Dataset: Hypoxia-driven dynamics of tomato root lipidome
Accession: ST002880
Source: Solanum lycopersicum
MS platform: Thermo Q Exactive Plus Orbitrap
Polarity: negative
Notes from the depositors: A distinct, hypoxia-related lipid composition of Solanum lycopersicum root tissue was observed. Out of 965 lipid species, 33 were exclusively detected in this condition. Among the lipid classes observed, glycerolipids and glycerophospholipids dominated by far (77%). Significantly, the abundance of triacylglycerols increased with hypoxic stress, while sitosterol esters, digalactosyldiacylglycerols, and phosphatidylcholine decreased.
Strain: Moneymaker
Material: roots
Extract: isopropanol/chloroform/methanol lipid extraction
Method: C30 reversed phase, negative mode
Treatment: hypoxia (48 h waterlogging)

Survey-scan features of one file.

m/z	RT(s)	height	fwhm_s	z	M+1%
111.0075	1135	5.9e4	71	-	-
115.9598	1137	9.7e4	45	-	-
481.4266	1137	8.1e4	8	-	-
782.5710	1139	3.5e5	10	1	54
201.8585	1139	2.2e5	31	-	-
256.9064	1139	1.8e5	32	-	-
198.8638	1139	1.1e5	31	-	-
260.8991	1139	9.8e4	34	-	-
202.8569	1139	6.7e4	29	-	-
157.9000	1140	1.5e5	135	-	-
135.8937	1140	1.0e5	32	-	-
816.5769	1140	7.8e4	14	-	-
136.8905	1142	3.1e5	22	-	-
112.9884	1142	1.8e5	233	-	-
158.9814	1142	1.6e5	32	-	-
101.9400	1142	1.5e5	177	-	-
146.9379	1142	9.0e4	34	-	-
946.6914	1143	1.1e5	10	1	57
407.1689	1143	9.8e4	66	-	-
159.9819	1143	9.7e4	76	-	-
114.9328	1145	6.0e5	24	-	-
529.4629	1145	2.9e5	14	1	41
116.9314	1145	8.8e4	45	-	-
116.9689	1145	7.2e4	40	-	-
117.9178	1147	5.7e5	11	-	-
956.6141	1147	1.7e5	10	1	48
796.5870	1147	1.4e5	10	1	49
112.9977	1147	9.0e4	31	-	-
158.9104	1147	8.2e4	18	-	-
112.9801	1148	2.0e5	26	-	-
128.9273	1148	1.6e5	129	-	-
540.3126	1148	1.4e5	8	-	-
144.9587	1148	8.9e4	95	-	-
656.5841	1148	8.4e4	11	1	58
495.3149	1148	8.1e4	11	-	-
113.0244	1148	8.0e4	21	-	-
144.9162	1148	7.6e4	51	-	-
910.6236	1148	6.5e4	11	1	59
130.9278	1150	3.2e5	19	-	-
919.5003	1155	6.5e4	10	1	81
643.1788	1156	3.0e5	31	1	58
668.5840	1156	1.4e5	11	1	44
112.9455	1158	1.5e5	45	-	-
782.5610	1158	1.3e5	11	1	58
736.5718	1158	9.9e4	11	-	-
117.9178	1161	5.8e5	14	-	-
129.0545	1161	1.7e5	583	-	-
210.9160	1161	1.1e5	19	-	-
116.9237	1161	1.1e5	37	-	-
158.8922	1161	6.6e4	26	-	-
100.9447	1161	6.4e4	71	-	-
193.9308	1161	6.2e4	119	-	-
130.9278	1163	3.4e5	35	-	-
119.9230	1163	1.4e5	56	-	-
115.8782	1163	9.7e4	48	-	-
758.5710	1163	6.5e4	10	1	77
116.8863	1163	6.2e4	56	-	-
100.9246	1164	4.9e5	42	1	11
159.8929	1164	1.4e5	203	-	-
115.9151	1164	1.2e5	47	-	-
868.6084	1164	8.4e4	10	1	74
119.9334	1164	6.2e4	96	-	-
854.5920	1166	4.7e5	15	1	63
551.1989	1166	1.5e5	55	-	-
872.6376	1166	1.0e5	11	1	55
481.4267	1166	9.3e4	11	-	-
115.8796	1166	7.9e4	18	-	-
629.1270	1166	7.9e4	101	-	-
874.6635	1168	3.4e5	14	1	55
158.9814	1168	1.4e5	40	-	-
116.9315	1168	8.9e4	45	-	-
144.9284	1168	7.7e4	14	-	-
822.6020	1168	6.2e4	8	-	-
583.1367	1169	1.3e5	26	-	-
158.9689	1169	1.2e5	21	-	-
115.9603	1169	9.6e4	16	-	-
112.9805	1171	1.7e5	40	-	-
112.9809	1172	1.6e5	8	-	-
112.9978	1172	8.1e4	47	-	-
884.6391	1174	4.3e5	11	1	56
652.5873	1176	2.1e5	10	1	56
529.4628	1176	2.0e5	16	1	38
798.5198	1176	2.0e5	11	1	52
810.5775	1176	9.1e4	11	1	50
116.9235	1176	8.2e4	32	-	-
438.2094	1176	6.5e4	51	-	-
127.0388	1177	9.8e4	27	-	-
688.5659	1177	6.7e4	10	-	-
144.9163	1177	6.0e4	16	-	-
158.9678	1179	1.3e5	42	-	-
115.9249	1184	9.0e4	32	-	-
217.8536	1184	7.4e4	34	-	-
203.8832	1185	6.3e4	27	-	-
144.9279	1187	6.4e4	26	-	-
872.6392	1188	4.7e5	11	1	52
112.9804	1188	2.0e5	21	-	-
115.9152	1188	1.1e5	16	-	-
158.8922	1188	7.5e4	24	-	-
856.6527	1192	1.9e5	10	1	61
115.9235	1193	1.1e5	18	-	-
826.5978	1195	1.2e5	11	-	-
112.9976	1195	8.1e4	27	-	-
858.6677	1196	1.1e5	10	1	52
115.9152	1198	1.2e5	37	-	-
117.9178	1201	5.0e5	26	-	-
784.5867	1201	4.9e5	10	1	51
130.9278	1201	2.9e5	13	-	-
115.8795	1201	7.3e4	32	-	-
998.7225	1203	3.5e5	10	1	59
116.9232	1203	7.9e4	60	-	-
158.8922	1203	6.7e4	19	-	-
159.0412	1204	7.2e4	26	-	-
144.9162	1204	6.7e4	37	-	-
769.5846	1204	6.6e4	11	-	-
543.4783	1206	1.1e5	11	-	-
567.4790	1206	7.9e4	8	-	-
723.5777	1206	7.3e4	8	1	68
112.9802	1208	2.1e5	34	-	-
157.0496	1208	1.1e5	63	-	-
201.1127	1208	9.8e4	1152	-	-
221.0816	1208	6.9e4	66	-	-
112.9459	1209	1.3e5	34	-	-
293.1761	1213	4.5e5	103	1	18
279.2331	1213	1.1e5	19	1	21
130.0497	1213	1.0e5	19	-	-
257.9085	1213	9.2e4	55	-	-
255.2331	1213	8.7e4	14	-	-
192.8898	1213	7.9e4	63	-	-
881.5767	1213	7.5e4	11	-	-
301.2386	1213	6.6e4	13	-	-
219.8783	1214	2.7e5	276	-	-
221.8784	1214	1.9e5	178	-	-
330.8572	1214	1.6e5	39	-	-
767.5837	1214	9.7e4	10	1	76
332.8268	1214	8.7e4	34	-	-
927.5659	1214	8.2e4	10	1	76
200.8507	1214	6.6e4	29	-	-
259.9008	1216	3.9e5	37	-	-
216.8792	1216	2.8e5	114	-	-
336.8558	1216	2.7e5	37	1	12
201.8585	1216	2.2e5	37	-	-
334.8549	1216	2.0e5	37	-	-
333.8561	1216	1.8e5	37	-	-
218.8775	1216	1.6e5	85	-	-
335.8563	1216	1.4e5	29	-	-
184.8891	1216	1.1e5	254	-	-
332.8553	1216	9.8e4	29	-	-
212.8491	1216	9.7e4	26	-	-
242.9058	1216	9.2e4	16	-	-
343.8528	1216	8.5e4	47	-	-
189.8883	1216	8.5e4	116	-	-
325.2387	1216	7.3e4	23	-	-
526.3337	1216	7.2e4	10	1	46
290.8659	1216	6.2e4	37	-	-
222.8779	1217	4.4e5	273	-	-
226.9782	1217	3.7e5	40	-	-
220.8771	1217	2.8e5	211	-	-
342.8552	1217	2.5e5	48	-	-
274.8960	1217	1.3e5	13	-	-
261.9142	1217	1.3e5	103	-	-
417.8761	1217	9.1e4	16	-	-
127.0388	1217	8.8e4	19	-	-
248.9604	1217	7.4e4	18	-	-
117.9177	1219	4.8e5	6	-	-
860.6392	1219	2.8e5	11	1	45
190.8877	1219	1.9e5	211	-	-
228.9055	1219	1.6e5	79	-	-
112.9976	1219	9.2e4	13	-	-
856.6525	1219	9.2e4	13	1	52
327.2544	1219	6.4e4	72	-	-
826.5881	1222	2.6e5	13	1	70
712.6103	1222	2.6e5	13	1	57
780.5977	1222	2.5e5	10	1	39
130.9278	1224	3.6e5	21	-	-
116.9313	1224	9.0e4	40	-	-
158.8922	1224	8.3e4	40	-	-
224.8799	1225	1.9e5	278	-	-
116.9238	1225	1.0e5	45	-	-
158.9678	1227	1.4e5	61	-	-
826.6332	1227	8.1e4	10	1	52
131.9145	1229	3.0e5	60	-	-
165.9781	1229	1.1e5	180	-	-
172.0971	1229	7.6e4	95	-	-
134.9207	1230	2.1e5	90	-	-
782.5249	1230	1.8e5	10	1	53
118.9315	1230	1.5e5	132	-	-
188.8871	1230	1.4e5	137	-	-
636.5919	1230	1.2e5	8	1	48
148.9380	1230	9.7e4	214	-	-
794.5831	1230	7.4e4	8	-	-
672.5712	1230	6.6e4	10	-	-
115.9246	1232	1.3e5	10	-	-
956.6656	1232	1.0e5	18	-	-
115.9609	1232	9.1e4	10	-	-
144.9283	1233	6.7e4	24	-	-
868.6079	1235	5.1e5	15	1	58
115.9237	1235	1.3e5	23	-	-
483.1959	1235	1.3e5	26	-	-
239.1288	1235	1.0e5	45	-	-
127.0388	1235	9.5e4	34	-	-
193.9307	1235	6.0e4	51	-	-
117.9178	1237	5.3e5	11	-	-
700.6107	1237	2.7e5	8	1	43
768.5975	1237	2.1e5	10	1	45
158.9814	1237	1.5e5	64	-	-
112.9445	1237	1.4e5	8	-	-
160.9901	1237	1.2e5	137	-	-
158.9081	1237	9.9e4	8	-	-
116.9316	1237	8.8e4	26	-	-
957.6693	1237	6.2e4	14	-	-
737.5943	1238	3.8e5	10	1	49
130.9278	1238	3.6e5	27	-	-
814.5878	1238	2.6e5	8	1	62
437.2059	1238	2.5e5	35	-	-
783.5999	1238	2.5e5	10	1	47
117.9237	1238	2.0e5	88	-	-
598.1914	1238	1.1e5	66	-	-
879.6362	1240	1.8e5	11	1	68
842.6717	1240	1.1e5	16	-	-
159.0394	1240	9.5e4	76	-	-
878.6501	1240	7.0e4	11	-	-
144.9176	1240	6.2e4	8	-	-
158.9690	1242	1.5e5	21	-	-
115.9152	1242	1.2e5	15	-	-
112.9801	1243	2.0e5	50	-	-
898.6552	1243	1.5e5	13	1	60
870.6223	1245	2.4e5	13	1	52
763.6093	1245	1.2e5	10	1	45
113.0234	1246	2.1e5	24	-	-
187.8881	1246	1.3e5	145	-	-
853.6201	1246	9.8e4	10	1	46
113.9876	1248	6.4e5	32	-	-
712.6103	1248	3.7e5	10	1	42
826.5876	1248	3.3e5	11	1	60
780.5979	1248	3.0e5	11	1	46
555.4787	1248	7.3e4	8	-	-
161.8930	1250	8.7e4	150	-	-
495.4785	1251	6.6e4	8	-	-
112.9455	1253	1.5e5	29	-	-
772.5868	1254	3.6e5	11	1	51
810.6010	1254	1.3e5	11	1	51
763.6099	1258	7.3e4	10	-	-
551.1989	1259	1.7e5	58	1	31
146.9222	1261	3.1e5	154	1	8
127.0387	1262	1.0e5	13	-	-
789.6257	1262	5.9e4	8	-	-
535.4736	1264	1.6e5	10	1	38
527.4472	1266	2.6e5	10	1	40
867.6359	1266	1.8e5	10	1	45
666.6049	1266	1.2e5	10	1	40
872.6837	1267	5.0e5	10	1	53
112.9805	1267	2.0e5	59	-	-
259.9007	1267	1.8e5	27	-	-
986.6607	1267	1.0e5	10	1	81
117.9178	1269	5.7e5	29	-	-
200.8583	1269	4.1e5	29	-	-
334.8548	1269	1.0e5	26	-	-
115.8786	1269	9.1e4	29	-	-
158.8922	1269	8.7e4	34	-	-
113.0245	1269	8.7e4	11	-	-
158.9092	1269	8.6e4	29	-	-
116.9234	1269	7.4e4	32	-	-
144.9161	1269	7.3e4	18	-	-
116.9310	1269	6.7e4	27	-	-
117.9237	1270	1.7e5	32	-	-
182.9879	1270	1.3e5	676	-	-
201.8584	1270	1.1e5	26	-	-
798.6025	1270	9.7e4	10	1	49
181.0863	1270	9.1e4	128	-	-
335.8562	1270	7.6e4	24	-	-
136.8905	1272	2.0e5	27	-	-
199.8505	1272	1.7e5	27	-	-
115.9151	1272	1.1e5	19	-	-
256.9063	1272	1.0e5	24	-	-
127.0387	1272	9.6e4	8	-	-
330.8571	1272	9.1e4	29	-	-
206.8828	1272	8.9e4	63	-	-
135.8936	1272	7.8e4	26	-	-
705.5769	1272	7.4e4	8	-	-
751.5664	1272	6.6e4	8	-	-
902.6945	1274	5.8e5	15	1	57
118.9351	1274	2.0e5	32	-	-
637.5896	1274	1.7e5	10	1	47
336.8558	1274	1.6e5	26	-	-
112.9977	1274	9.0e4	32	-	-
144.9280	1274	6.7e4	32	-	-
696.6153	1275	4.0e5	10	1	46
764.6026	1275	2.5e5	10	1	56
679.5676	1275	1.5e5	10	1	56
158.9813	1275	1.3e5	27	-	-
844.6074	1275	7.6e4	18	1	47
629.1271	1275	7.0e4	31	-	-
663.5207	1275	6.3e4	11	-	-
134.8934	1277	5.5e5	29	-	-
116.9238	1277	7.6e4	13	-	-
333.8561	1278	9.5e4	29	-	-
824.6183	1278	6.8e4	8	1	61
145.9301	1280	5.9e5	32	-	-
128.9273	1280	2.3e5	24	-	-
113.0232	1280	2.2e5	15	-	-
112.9805	1280	1.9e5	45	-	-
112.9809	1280	1.9e5	16	-	-
146.9379	1280	1.2e5	27	-	-
158.9690	1280	1.1e5	21	-	-
146.9302	1280	8.2e4	16	-	-
338.8577	1280	7.6e4	24	-	-
212.8490	1280	7.3e4	26	-	-
130.9278	1282	2.8e5	51	-	-
101.9227	1282	1.7e5	29	-	-
160.9174	1283	2.8e5	32	-	-
974.7224	1283	2.5e5	11	1	54
828.6036	1283	1.0e5	10	-	-
714.6250	1283	8.1e4	8	1	72
782.6136	1283	6.1e4	8	-	-
821.6309	1285	9.6e4	8	1	39
186.8873	1285	7.2e4	32	-	-
984.6452	1287	2.1e5	10	1	68
938.6551	1287	1.2e5	10	1	49
671.4884	1287	1.2e5	8	1	41
555.4787	1287	7.3e4	14	-	-
824.6637	1287	6.4e4	8	-	-
752.6025	1290	2.0e5	11	1	45
509.4576	1291	1.1e5	10	1	41
879.6356	1291	7.2e4	10	1	61
146.9223	1293	3.1e5	35	-	-
112.9977	1293	8.2e4	19	-	-
866.5905	1293	6.0e4	8	-	-
947.5322	1294	1.2e5	13	1	55
100.9245	1296	3.4e5	6	-	-
158.8921	1298	8.0e4	18	-	-
127.0388	1299	8.5e4	32	-	-
810.5926	1301	6.1e5	8	1	57
156.8939	1301	1.3e5	32	-	-
117.9178	1303	4.8e5	29	-	-
100.9245	1303	4.8e5	29	-	-
199.8504	1303	1.7e5	19	-	-
900.6708	1303	1.3e5	11	1	57
333.8561	1303	9.9e4	18	-	-
257.9086	1303	7.9e4	18	-	-
335.8562	1303	7.8e4	19	-	-
159.0404	1303	7.6e4	75	-	-
200.8582	1304	3.7e5	19	-	-
113.0232	1304	2.2e5	32	-	-
303.8986	1304	1.7e5	19	1	25
551.1989	1304	1.6e5	29	1	30
259.9007	1304	1.6e5	16	-	-
164.8945	1304	1.0e5	31	-	-
334.8549	1304	9.9e4	19	-	-
119.9230	1304	8.9e4	27	-	-
256.9063	1304	8.9e4	19	-	-
330.8570	1304	8.4e4	16	-	-
201.8584	1304	8.3e4	18	-	-
115.9599	1304	7.8e4	31	-	-
160.9345	1304	7.2e4	18	-	-
116.9310	1304	6.6e4	13	-	-
332.8553	1304	6.1e4	18	-	-
226.9781	1306	3.5e5	16	-	-
213.9102	1306	1.6e5	23	1	16
583.1364	1306	1.0e5	26	1	38
112.9884	1307	1.9e5	100	-	-
902.6947	1307	1.8e5	15	1	66
336.8558	1307	1.3e5	19	-	-
158.9812	1307	1.1e5	34	-	-
407.1688	1307	9.2e4	32	-	-
115.9147	1307	8.4e4	18	-	-
116.9238	1307	8.3e4	29	-	-
248.9602	1307	6.2e4	15	-	-
144.9281	1307	6.0e4	24	-	-
162.8924	1309	2.2e5	26	-	-
103.0387	1309	2.0e5	576	-	-
884.6391	1309	1.8e5	10	1	40
912.6703	1311	3.9e5	11	1	50
112.9801	1311	2.0e5	35	-	-
204.8820	1311	6.1e4	26	-	-
112.9976	1312	8.9e4	11	-	-
101.9323	1315	4.5e5	19	-	-
158.9679	1315	1.1e5	26	-	-
158.9682	1315	1.0e5	21	-	-
176.9124	1315	8.6e4	24	-	-
826.5514	1317	2.4e5	10	1	70
716.5972	1317	2.0e5	10	1	39
112.9444	1317	1.4e5	35	-	-
115.9150	1317	8.9e4	17	-	-
438.2093	1317	7.0e4	29	-	-
680.6182	1319	5.2e5	8	1	45
114.9327	1319	4.6e5	19	-	-
838.6081	1319	1.1e5	11	-	-
483.1958	1319	9.1e4	26	1	32
509.4575	1320	2.9e5	11	1	34
743.6161	1320	8.7e4	11	1	71
145.0495	1322	4.4e5	358	-	-
116.0340	1323	1.2e5	52	-	-
854.6280	1323	9.4e4	9	-	-
112.9808	1325	1.9e5	31	-	-
127.0388	1325	9.0e4	24	-	-
884.6855	1328	2.4e5	10	1	60
843.6360	1330	1.4e5	11	1	53
146.9223	1332	3.2e5	42	-	-
112.9975	1332	8.1e4	8	-	-
138.0185	1333	2.8e5	503	1	7
